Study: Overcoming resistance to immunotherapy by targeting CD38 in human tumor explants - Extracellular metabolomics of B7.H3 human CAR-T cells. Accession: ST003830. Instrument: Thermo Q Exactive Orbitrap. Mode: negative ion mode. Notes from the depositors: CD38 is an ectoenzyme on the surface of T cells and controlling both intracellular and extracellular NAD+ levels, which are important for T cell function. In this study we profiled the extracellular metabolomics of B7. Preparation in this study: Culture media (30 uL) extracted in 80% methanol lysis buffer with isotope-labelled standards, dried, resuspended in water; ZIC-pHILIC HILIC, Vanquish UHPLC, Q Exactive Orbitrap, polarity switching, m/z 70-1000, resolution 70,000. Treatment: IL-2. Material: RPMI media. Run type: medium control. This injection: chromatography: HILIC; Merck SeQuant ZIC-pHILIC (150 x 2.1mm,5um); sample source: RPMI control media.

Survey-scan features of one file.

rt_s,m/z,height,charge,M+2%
1052,182.923,3.1e5,-,-
1053,120.972,5.4e5,-,-
1053,306.921,3.6e5,-,-
1053,273.924,3.0e5,-,-
1053,369.385,2.8e5,-,-
1054,228.941,1.0e6,-,-
1054,246.897,7.8e5,-,-
1054,180.926,7.3e5,-,-
1054,82.974,6.4e5,-,-
1054,266.928,4.9e5,-,-
1054,100.982,3.1e5,-,-
1056,228.922,1.5e6,-,-
1057,944.358,1.0e6,-,-
1057,352.861,7.7e5,-,-
1057,162.937,4.4e5,-,-
1057,228.840,3.7e5,-,-
1058,124.971,7.3e5,-,-
1058,207.953,5.4e5,-,-
1058,761.757,4.1e5,-,-
1059,296.907,2.5e6,-,-
1059,162.952,2.0e6,-,-
1059,190.954,1.6e6,-,-
1059,387.878,1.3e6,-,-
1059,468.854,9.8e5,-,-
1059,720.267,8.5e5,-,-
1059,333.898,5.1e5,-,-
1059,315.901,4.8e5,-,-
1059,163.017,4.4e5,-,-
1059,91.740,4.3e5,-,-
1059,208.954,4.1e5,-,-
1059,162.983,3.6e5,-,-
1060,826.731,1.9e6,-,-
1060,661.449,1.2e6,-,-
1060,286.890,8.7e5,-,-
1060,373.884,7.9e5,-,-
1060,979.680,5.7e5,-,-
1060,85.750,5.3e5,-,-
1061,277.924,1.9e6,-,-
1061,732.427,1.8e6,-,-
1061,932.695,1.6e6,-,-
1061,362.890,1.4e6,-,-
1061,190.943,1.3e6,-,-
1061,919.700,1.2e6,-,-
1061,860.717,1.2e6,-,-
1061,655.290,1.2e6,-,-
1061,161.976,9.6e5,-,-
1061,711.434,8.6e5,-,-
1061,392.854,7.1e5,-,-
1061,769.773,6.9e5,-,-
1061,761.257,6.3e5,-,-
1061,93.861,5.7e5,-,-
1061,245.958,5.2e5,-,-
1062,860.384,2.0e6,-,-
1062,189.942,1.9e6,-,-
1062,601.805,1.9e6,-,-
1062,228.942,1.8e6,-,-
1062,100.001,1.2e6,-,-
1062,944.692,9.5e5,-,-
1062,323.904,8.5e5,-,-
1062,720.767,7.6e5,-,-
1062,369.385,7.3e5,-,-
1062,145.979,5.6e5,-,-
1062,865.725,5.4e5,-,-
1062,87.972,5.4e5,-,-
1062,188.930,5.0e5,-,-
1062,93.859,4.7e5,-,-
1062,96.977,4.1e5,-,-
1062,211.952,3.9e5,-,-
1064,845.226,2.5e6,2,-
1064,134.973,2.1e6,-,-
1064,873.715,1.9e6,-,-
1064,335.397,1.8e6,-,-
1064,400.895,1.7e6,-,-
1064,205.965,1.5e6,-,-
1064,296.918,1.5e6,-,-
1064,984.175,1.2e6,2,-
1064,909.369,1.2e6,3,-
1064,76.198,8.9e5,-,-
1064,87.974,5.8e5,-,-
1064,916.037,5.7e5,-,-
1064,771.782,5.2e5,-,-
1064,100.218,4.6e5,-,-
1065,789.740,2.6e6,-,-
1065,838.728,2.1e6,-,-
1065,389.876,1.9e6,-,-
1065,803.071,1.8e6,-,-
1065,817.399,1.7e6,-,-
1065,754.753,1.6e6,-,-
1065,303.908,1.6e6,-,-
1065,183.983,1.3e6,-,-
1065,73.978,1.1e6,-,-
1065,70.313,1.0e6,-,-
1065,972.684,1.0e6,-,-
1065,705.772,9.7e5,-,-
1065,896.038,9.2e5,-,-
1065,237.932,7.4e5,-,-
1065,449.860,6.5e5,-,-
1065,85.752,6.0e5,-,-
1065,83.725,4.6e5,-,-
1065,485.853,4.3e5,-,-
1065,99.746,4.2e5,-,-
1066,944.024,2.4e6,-,-
1066,813.736,2.3e6,-,-
1066,931.191,2.3e6,2,-
1066,767.750,1.9e6,-,-
1066,825.060,1.9e6,-,-
1066,378.885,1.7e6,-,-
1066,790.075,1.7e6,-,-
1066,719.096,1.7e6,3,-
1066,91.639,1.6e6,-,-
1066,79.865,1.4e6,-,-
1066,271.937,1.4e6,-,-
1066,91.637,1.3e6,-,-
1066,917.701,1.1e6,-,-
1066,886.726,1.1e6,-,-
1066,79.864,1.1e6,-,-
1066,171.960,1.1e6,-,-
1066,384.875,1.0e6,-,-
1066,417.861,9.9e5,-,-
1066,76.200,9.8e5,-,-
1066,684.109,9.5e5,-,-
1066,377.902,9.1e5,-,-
1066,434.855,7.5e5,-,-
1066,939.700,7.3e5,-,-
1066,851.406,7.0e5,-,-
1066,82.085,7.0e5,-,-
1066,823.410,6.9e5,-,-
1066,163.015,5.6e5,-,-
1066,83.789,3.0e5,-,-
1067,683.776,2.3e6,-,-
1067,749.763,2.2e6,-,-
1067,951.191,2.0e6,-,-
1067,454.351,1.7e6,2,-
1067,162.965,1.6e6,-,-
1067,878.712,1.5e6,-,-
1067,311.929,1.4e6,-,-
1067,420.864,1.3e6,-,-
1067,204.970,1.2e6,-,-
1067,845.394,1.2e6,-,-
1067,768.084,1.2e6,-,-
1067,527.328,1.1e6,2,-
1067,780.760,1.0e6,-,-
1067,123.971,9.6e5,-,-
1067,165.973,9.3e5,-,-
1067,739.428,8.9e5,-,-
1067,82.087,8.4e5,-,-
1067,402.883,8.2e5,-,-
1067,547.324,8.1e5,-,-
1067,803.743,7.4e5,-,-
1067,416.898,7.1e5,-,-
1067,70.311,6.7e5,-,-
1067,788.088,6.2e5,-,-
1067,376.887,5.4e5,-,-
1067,230.947,3.8e5,-,-
1068,754.419,2.6e6,-,-
1068,866.720,2.3e6,-,-
1068,508.834,2.1e6,-,-
1068,162.953,2.0e6,-,-
1068,156.955,1.8e6,-,-
1068,855.728,1.8e6,-,-
1068,697.106,1.4e6,3,-
1068,782.079,1.4e6,-,-
1068,732.761,1.3e6,-,-
1068,979.344,1.3e6,-,-
1068,310.934,1.1e6,-,-
1068,774.752,1.1e6,-,-
1068,162.969,1.0e6,-,-
1068,866.060,9.9e5,-,-
1068,73.977,9.8e5,-,-
1068,103.413,9.1e5,-,-
1068,811.737,8.9e5,-,-
1068,643.797,8.4e5,-,-
1068,185.971,8.2e5,-,-
1068,103.411,7.7e5,-,-
1068,586.817,6.8e5,-,-
1068,162.904,5.9e5,-,-
1068,861.051,5.8e5,-,-
1068,360.892,4.5e5,-,-
1068,97.525,3.4e5,-,-
1069,966.013,2.3e6,-,-
1069,909.035,1.5e6,-,-
1069,315.401,1.2e6,-,-
1069,356.903,1.1e6,-,-
1069,833.743,1.1e6,-,-
1069,354.891,1.0e6,-,-
1069,228.947,9.1e5,-,-
1069,923.363,9.0e5,-,-
1069,858.732,7.4e5,-,-
1070,124.001,1.9e6,-,-
1070,838.393,1.7e6,-,-
1070,895.704,1.7e6,-,-
1070,803.404,1.6e6,-,-
1070,653.793,8.8e5,-,-
1070,634.297,6.1e5,-,-
1070,185.975,4.5e5,-,-
1072,898.207,2.2e6,-,-
1072,270.928,2.1e6,-,-
1072,825.395,1.7e6,-,-
1072,692.783,1.6e6,-,-
1072,874.048,1.2e6,-,-
1072,376.906,8.9e5,-,-
1072,440.891,6.2e5,-,-
1072,482.870,6.0e5,-,-
1072,91.022,5.7e5,-,-
1072,930.641,5.5e5,-,-
1072,254.928,5.3e5,-,-
1072,229.025,3.9e5,-,-
1072,458.826,3.6e5,-,-
1073,228.943,1.9e6,-,-
1073,548.827,1.8e6,-,-
1073,313.917,1.4e6,-,-
1073,590.814,1.2e6,-,-
1073,188.956,9.5e5,-,-
1073,931.025,8.9e5,3,-
1073,708.273,5.0e5,-,-
1074,162.953,2.1e6,-,-
1074,162.954,2.0e6,-,-
1074,294.920,1.6e6,-,-
1074,256.926,1.6e6,-,-
1074,648.118,1.4e6,-,-
1074,655.791,7.1e5,-,-
1074,122.972,4.8e5,-,-
1074,150.962,3.9e5,-,-
1075,343.896,1.2e6,-,-
1075,334.879,1.2e6,-,-
1075,270.942,1.0e6,-,-
1075,843.383,9.1e5,-,-
1075,186.972,6.9e5,-,-
1075,489.852,5.6e5,-,-
1075,724.088,5.3e5,-,-
1075,228.839,3.7e5,-,-
1075,122.962,3.5e5,-,-
1075,360.892,2.5e5,-,-
1076,167.960,1.1e6,-,-
1076,102.990,7.7e5,-,-
1076,372.893,5.6e5,-,-
1076,208.954,3.8e5,-,-
1076,322.886,3.2e5,-,-
1076,306.921,3.1e5,-,-
1076,187.955,3.0e5,-,-
1076,98.024,2.7e5,-,-
1077,688.765,7.6e5,-,-
1077,958.677,6.6e5,-,-
1078,832.712,1.9e6,-,-
1078,799.728,1.7e6,1,-
1078,852.712,1.3e6,-,-
1078,759.409,9.1e5,-,-
1078,621.286,7.4e5,2,-
1078,641.282,6.9e5,2,-
1078,694.264,6.7e5,-,-
1078,780.234,5.8e5,-,-
1080,746.745,2.6e6,-,-
1080,885.696,1.5e6,-,-
1080,865.372,1.1e6,-,-
1080,674.269,1.0e6,2,-
1080,938.677,9.9e5,-,-
1080,794.730,7.8e5,-,-
1080,737.417,5.8e5,-,-
1080,800.228,4.2e5,2,-
1080,886.199,3.1e5,-,-
1081,461.836,2.2e6,1,-
1081,946.667,2.2e6,-,-
1081,587.797,2.0e6,-,-
1081,905.692,1.4e6,-,-
1081,356.374,1.1e6,-,-
1081,662.775,8.6e5,-,-
1081,807.715,8.4e5,-,-
1081,880.694,6.5e5,-,-
1081,534.813,6.3e5,-,-
1081,609.793,4.4e5,-,-
1081,568.302,4.4e5,2,-
1081,776.728,3.3e5,-,-
1081,478.856,2.6e5,-,-
1082,409.356,1.8e6,2,-
1082,754.734,1.3e6,-,-
1082,787.719,1.0e6,-,-
1082,376.370,8.7e5,-,-
1082,860.697,7.3e5,-,-
1082,606.787,3.7e5,-,-
1083,648.767,2.3e6,1,-
1083,681.755,2.1e6,1,-
1083,342.882,1.9e6,-,-
1083,500.823,1.6e6,-,-
1083,701.750,1.6e6,-,-
1083,668.763,1.5e6,-,-
1083,595.784,1.4e6,1,-
1083,924.683,7.4e5,-,-
1083,774.729,6.1e5,-,-
1083,913.681,5.1e5,-,-
1083,542.801,4.7e5,-,-
1083,514.818,3.4e5,-,-
1083,712.754,3.2e5,-,-
1084,856.676,2.1e6,1,-
1084,328.887,1.7e6,-,-
1084,575.787,1.6e6,-,-
1084,962.641,1.5e6,-,-
1084,689.741,1.4e6,-,-
1084,636.758,1.4e6,1,-
1084,762.720,1.4e6,-,-
1084,656.753,1.3e6,-,-
1084,469.823,1.2e6,-,-
1084,709.736,1.2e6,1,-
1084,742.721,1.1e6,-,-
1084,302.890,1.1e6,-,-
1084,795.707,6.8e5,-,-
1084,815.703,6.6e5,-,-
1084,670.762,6.3e5,-,-
1084,232.924,6.2e5,-,-
1084,417.342,6.2e5,-,-
1084,803.693,4.9e5,-,-
1084,708.757,4.4e5,-,-
1084,954.652,4.1e5,-,-
1084,496.825,3.8e5,-,-
1084,272.900,3.7e5,-,-
1084,848.689,3.5e5,-,-
1084,629.273,3.2e5,-,-
1084,100.982,3.0e5,-,-
1084,312.893,2.6e5,-,-
1084,392.880,2.4e5,-,-
1085,750.711,2.0e6,-,-
1085,603.770,1.2e6,1,-
1085,583.774,9.8e5,-,-
1085,978.614,7.1e5,-,-
1085,664.741,6.8e5,1,-
1085,752.711,5.1e5,-,-
1085,425.329,5.0e5,-,-
1085,218.926,4.9e5,-,-
1085,394.859,4.5e5,-,-
1085,116.928,3.9e5,-,-
1085,286.896,3.4e5,-,-
1085,790.703,3.4e5,-,-
1085,874.648,3.3e5,-,-
1085,384.357,3.2e5,-,-
1085,293.898,3.1e5,-,-
1086,288.895,2.0e6,-,-
1086,222.923,1.7e6,-,-
1086,477.810,1.0e6,1,-
1086,684.739,9.1e5,-,-
1086,611.759,9.0e5,-,-
1086,697.728,8.6e5,-,-
1086,717.724,6.2e5,-,-
1086,705.715,5.6e5,1,-
1086,672.727,4.8e5,-,-
1086,364.361,4.3e5,-,-
1086,819.668,2.4e5,-,-
1088,371.846,2.6e6,1,-
1088,391.842,1.7e6,1,-
1088,766.685,1.5e6,1,18
1088,872.650,1.3e6,-,-
1088,516.797,1.3e6,-,-
1088,485.797,1.1e6,1,-
1088,599.748,8.8e5,1,-
1088,700.712,6.4e5,-,-
1088,758.697,5.6e5,-,-
1088,994.587,4.5e5,-,-
1088,622.763,4.3e5,-,-
1088,890.622,4.3e5,-,-
1088,410.833,4.3e5,-,-
1088,200.957,3.8e5,-,-
1088,680.717,3.5e5,-,-
1088,534.769,3.1e5,-,-
1088,806.676,2.9e5,-,-
1088,290.893,2.7e5,-,-
1088,778.695,2.4e5,-,-
1089,660.719,2.2e6,1,22
1089,594.746,1.9e6,-,-
1089,140.939,1.0e6,-,-
1089,490.779,9.9e5,-,-
1089,344.861,7.2e5,-,-
1089,493.784,7.1e5,1,-
1089,591.761,7.1e5,-,-
1089,652.732,6.5e5,1,-
1089,702.711,4.2e5,-,-
1089,638.737,3.9e5,-,-
1089,206.928,2.7e5,-,-
1089,358.856,2.5e5,-,-
1090,676.694,1.2e6,-,-
1090,610.721,1.1e6,-,-
1090,782.659,9.5e5,-,-
1090,161.957,9.5e5,-,-
1090,300.871,9.1e5,-,-
1090,379.833,8.2e5,-,-
1090,888.623,7.4e5,-,-
1090,399.829,6.4e5,1,-
1090,627.733,5.0e5,-,-
1090,607.735,5.0e5,1,-
1090,596.744,4.6e5,-,-
1090,615.724,4.5e5,-,-
1090,380.833,4.4e5,-,-
1090,716.685,4.4e5,-,-
1090,668.706,4.4e5,-,-
1090,713.701,4.0e5,1,-
1090,202.940,3.7e5,-,-
1090,721.689,3.6e5,1,-
1090,733.698,3.5e5,1,-
1090,612.720,3.5e5,-,-
1090,678.693,3.2e5,-,-
1090,688.702,3.1e5,-,-
1090,388.851,3.0e5,-,-
1090,620.746,2.9e5,-,-
